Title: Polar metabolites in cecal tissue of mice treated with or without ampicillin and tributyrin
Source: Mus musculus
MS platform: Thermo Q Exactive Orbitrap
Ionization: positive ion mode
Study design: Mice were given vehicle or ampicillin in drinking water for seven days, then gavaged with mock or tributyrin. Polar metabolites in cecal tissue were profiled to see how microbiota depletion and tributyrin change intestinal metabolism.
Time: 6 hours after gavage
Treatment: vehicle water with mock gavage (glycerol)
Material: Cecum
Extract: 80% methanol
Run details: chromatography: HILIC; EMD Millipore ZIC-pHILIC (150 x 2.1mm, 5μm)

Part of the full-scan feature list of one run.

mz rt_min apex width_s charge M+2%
388.305 2.19 2.2e5 14 1 -
308.295 2.19 1.7e5 16 - -
324.290 2.19 1.1e5 16 - -
64.016 2.19 1.1e5 10 - -
315.123 2.19 6.8e4 12 - -
241.180 2.19 6.4e4 16 - -
325.237 2.19 5.9e4 25 - -
360.274 2.19 4.9e4 14 - -
372.311 2.19 4.4e4 14 - -
212.201 2.19 3.9e4 10 - -
105.070 2.19 3.8e4 34 - -
385.258 2.19 3.6e4 25 - -
540.447 2.20 3.0e5 7 - -
387.193 2.22 5.3e5 16 1 -
375.311 2.22 3.2e5 16 1 -
362.290 2.22 2.9e5 14 - -
296.258 2.22 2.8e5 18 - -
404.220 2.22 1.8e5 18 1 -
420.296 2.22 1.5e5 18 - -
371.280 2.22 1.5e5 18 - -
278.248 2.22 1.1e5 18 - -
367.248 2.22 1.1e5 25 - -
316.285 2.22 7.3e4 18 - -
249.206 2.22 6.1e4 14 - -
201.149 2.22 5.1e4 28 - -
165.076 2.22 4.5e4 12 - -
265.253 2.22 4.4e4 16 - -
349.237 2.22 4.4e4 19 - -
323.222 2.22 3.8e4 10 - -
828.552 2.23 3.5e5 7 - -
269.175 2.25 2.8e5 19 1 -
297.242 2.25 2.0e5 16 1 -
299.258 2.25 1.4e5 19 - -
329.269 2.25 1.4e5 16 - -
347.280 2.25 7.3e4 12 - -
245.138 2.25 7.1e4 28 - -
372.347 2.25 5.6e4 18 - -
242.187 2.25 5.3e4 12 - -
743.576 2.26 5.2e5 29 - -
825.618 2.26 5.0e5 5 - -
